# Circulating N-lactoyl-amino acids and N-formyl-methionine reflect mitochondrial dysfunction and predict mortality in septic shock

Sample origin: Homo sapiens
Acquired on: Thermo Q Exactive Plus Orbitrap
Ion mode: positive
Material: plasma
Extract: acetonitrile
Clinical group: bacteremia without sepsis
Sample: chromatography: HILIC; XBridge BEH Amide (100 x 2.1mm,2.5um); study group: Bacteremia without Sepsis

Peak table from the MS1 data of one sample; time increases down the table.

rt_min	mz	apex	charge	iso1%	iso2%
8.98	389.973	4.4e5	1	14	-
8.98	344.014	1.8e5	1	12	-
8.98	114.066	1.6e5	-	-	-
8.98	487.950	9.9e4	-	-	-
8.98	324.001	8.7e4	-	-	-
9.00	302.019	1.3e5	-	-	-
9.00	159.149	9.7e4	-	-	-
9.02	367.991	8.6e5	1	11	-
9.02	383.965	1.1e5	1	14	-
9.02	405.947	1.1e5	-	-	-
9.02	691.011	3.5e4	-	-	-
9.02	708.038	3.3e4	-	-	-
9.02	387.978	3.1e4	-	-	-
9.04	381.986	3.0e4	-	-	-
9.11	756.957	3.4e4	1	36	-
9.19	712.993	6.7e4	-	-	-
9.19	363.036	4.7e4	-	-	-
9.19	509.933	4.4e4	-	-	-
9.22	114.066	1.4e5	-	-	-
9.22	465.968	1.1e5	-	-	-
9.22	443.986	7.9e4	1	17	-
9.22	734.975	5.3e4	1	39	-
9.24	331.054	1.8e5	-	-	-
9.28	316.083	6.5e5	1	17	-
9.28	315.099	4.4e4	-	-	-
9.39	467.950	3.8e4	-	-	-
9.41	103.123	4.5e4	-	-	-
9.41	423.986	3.4e4	-	-	-
9.43	474.763	4.2e4	2	58	-
9.52	475.014	4.1e4	-	-	-
9.67	139.050	3.1e4	-	-	-
9.74	147.113	7.9e5	-	-	-
9.74	156.077	6.2e5	-	-	-
9.87	132.077	5.2e4	-	-	-
9.98	132.077	5.6e4	-	-	-
9.98	169.058	3.0e4	-	-	-
10.07	154.061	3.2e4	-	-	-
10.14	133.097	5.8e5	-	-	-
10.14	132.077	5.1e4	-	-	-
10.16	339.038	1.2e5	-	-	-
10.18	122.081	8.7e5	-	-	-
10.18	147.113	6.1e5	-	-	-
10.29	128.953	8.1e5	-	-	-
10.31	132.077	4.7e4	-	-	-
10.38	132.077	4.6e4	-	-	-
10.42	142.948	4.9e5	-	-	-
10.55	226.988	3.2e4	-	-	-
10.58	107.967	6.1e4	-	-	-
10.73	132.077	4.0e4	-	-	-
10.88	147.113	5.3e5	-	-	-
10.88	261.088	3.0e4	-	-	-
11.06	142.948	5.2e5	-	-	-
11.06	164.930	2.9e5	-	-	-
11.06	158.922	5.9e4	-	-	-
11.13	114.066	1.5e5	-	-	-
11.19	242.907	6.4e4	-	-	-
11.37	89.035	8.6e4	-	-	-
11.39	142.948	5.1e5	-	-	-
11.50	142.948	5.2e5	-	-	-
11.50	114.066	1.1e5	-	-	-
11.59	300.892	5.4e4	-	-	-
11.59	139.050	2.9e4	-	-	-
11.61	220.925	2.3e5	-	-	-
11.61	262.907	7.6e4	-	-	-
11.61	236.899	4.3e4	-	-	-
11.63	114.066	1.1e5	-	-	-
11.63	340.884	4.0e4	-	-	-
11.70	298.903	4.9e4	-	-	-
11.88	142.948	4.9e5	-	-	-
11.88	114.066	1.3e5	-	-	-
11.88	124.938	3.2e4	-	-	-
11.88	138.055	3.0e4	-	-	-
12.12	188.176	4.4e4	-	-	-
12.30	114.066	1.1e5	-	-	-
12.32	88.076	6.8e5	-	-	-
12.65	276.921	4.1e4	-	-	-
12.69	77.070	3.2e4	-	-	-
12.71	127.075	2.9e4	-	-	-
12.74	114.066	1.1e5	-	-	-
12.74	214.032	9.6e4	-	-	-
12.85	89.107	3.5e4	-	-	-
12.87	118.068	4.2e4	-	-	-
12.98	114.066	1.2e5	-	-	-
13.00	144.066	5.9e4	-	-	-
13.20	122.081	7.4e5	-	-	-
13.20	135.080	2.0e5	-	-	-
13.20	114.066	1.1e5	-	-	-
13.20	203.053	8.3e4	-	-	-
13.20	209.073	4.5e4	-	-	-
13.24	127.075	4.0e4	-	-	-
13.24	132.075	3.6e4	-	-	-
13.42	122.081	8.1e5	-	-	-
13.42	100.039	9.9e4	-	-	-
13.42	142.061	3.4e4	-	-	-
13.46	176.961	1.6e5	-	-	-
13.46	114.066	1.0e5	-	-	-
13.46	128.045	2.9e4	-	-	-
13.62	195.088	7.6e4	-	-	-
13.62	210.061	3.9e4	-	-	-
13.62	230.990	3.2e4	-	-	-
13.64	84.044	5.0e5	-	-	-
13.64	215.016	2.3e5	-	-	-
13.64	368.999	7.5e4	-	-	-
13.64	115.075	3.6e4	-	-	-
13.66	347.017	1.9e5	-	-	-
13.66	126.055	9.7e4	-	-	-
13.66	159.113	8.5e4	-	-	-
13.66	122.060	7.9e4	-	-	-
13.66	141.091	3.2e4	-	-	-
13.68	108.044	6.2e4	-	-	-
13.73	99.044	4.0e4	-	-	-
13.73	139.050	3.8e4	-	-	-
13.75	104.071	2.7e5	-	-	-
13.75	180.087	6.2e4	-	-	-
13.75	85.028	3.8e4	-	-	-
13.77	76.039	4.1e4	-	-	-
13.77	101.060	4.1e4	-	-	-
13.77	143.070	3.3e4	-	-	-
13.77	130.059	3.0e4	-	-	-
13.77	279.030	3.0e4	-	-	-
13.79	198.943	1.5e5	-	-	-
13.79	124.039	1.2e5	-	-	-
13.79	224.965	7.6e4	-	-	-
13.79	137.132	4.7e4	-	-	-
13.81	214.090	2.5e5	-	-	-
13.81	254.975	2.3e5	-	-	-
13.81	263.056	1.1e5	-	-	-
13.81	274.932	1.0e5	-	-	-
13.81	136.076	7.7e4	-	-	-
13.81	240.000	7.3e4	-	-	-
13.81	168.998	5.0e4	-	-	-
13.81	288.196	3.7e4	-	-	-
13.81	154.061	3.6e4	-	-	-
13.81	256.973	2.9e4	-	-	-
13.84	88.076	7.3e5	-	-	-
13.84	155.974	2.1e5	-	-	-
13.84	290.905	6.6e4	-	-	-
13.84	173.985	6.5e4	-	-	-
13.84	197.001	6.3e4	-	-	-
13.84	118.050	5.9e4	-	-	-
13.84	127.075	4.4e4	-	-	-
13.84	79.021	4.3e4	-	-	-
13.84	190.107	3.0e4	-	-	-
13.86	210.988	5.2e4	-	-	-
13.86	113.060	4.4e4	-	-	-
13.92	112.039	3.1e4	-	-	-
13.99	239.001	8.4e5	-	-	-
13.99	161.024	1.9e5	-	-	-
13.99	209.990	7.8e4	-	-	-
13.99	174.972	6.6e4	-	-	-
13.99	81.070	5.1e4	-	-	-
13.99	501.198	4.5e4	-	-	-
13.99	158.081	4.3e4	-	-	-
13.99	316.979	4.2e4	-	-	-
14.01	208.991	7.7e5	1	2	-
14.01	119.086	1.9e5	-	-	-
14.01	88.058	1.9e5	-	-	-
14.01	88.039	6.7e4	-	-	-
14.01	106.068	5.2e4	-	-	-
14.01	103.050	4.6e4	-	-	-
14.01	215.093	3.3e4	-	-	-
14.03	152.071	4.4e4	-	-	-
14.06	131.118	8.3e4	-	-	-
14.06	286.968	3.9e4	-	-	-
14.10	170.081	3.0e4	-	-	-
14.10	165.055	2.9e4	-	-	-
14.12	199.009	7.9e4	-	-	-
14.12	317.172	6.2e4	-	-	-
14.12	240.998	5.7e4	-	-	-
14.12	317.942	4.4e4	-	-	-
14.12	333.146	3.9e4	-	-	-
14.12	247.040	3.8e4	-	-	-
14.12	107.070	2.9e4	-	-	-
14.14	318.939	1.7e5	1	19	9
14.14	114.066	1.2e5	-	-	-
14.14	295.190	1.1e5	-	-	-
14.14	165.021	7.6e4	-	-	-
14.14	167.037	5.6e4	-	-	-
14.14	250.988	5.0e4	-	-	-
14.14	340.248	3.1e4	-	-	-
14.17	231.066	2.3e5	1	7	-
14.17	191.073	1.6e5	1	7	-
14.17	189.058	1.5e5	1	8	-
14.17	313.983	1.4e5	1	17	-
14.17	245.024	4.1e4	-	-	-
14.17	312.987	3.7e4	-	-	-
14.19	259.061	6.2e4	-	-	-
14.19	382.200	6.1e4	-	-	-
14.19	334.137	5.3e4	-	-	-
14.19	127.075	4.3e4	-	-	-
14.19	100.051	3.9e4	-	-	-
14.21	194.118	3.3e5	1	10	-
14.21	229.050	3.2e5	-	-	-
14.21	243.134	8.7e4	-	-	-
14.21	172.097	7.1e4	-	-	-
14.21	155.070	7.1e4	-	-	-
14.21	263.038	6.3e4	-	-	-
14.21	338.163	5.1e4	-	-	-
14.21	409.200	4.8e4	-	-	-
14.21	95.086	4.7e4	-	-	-
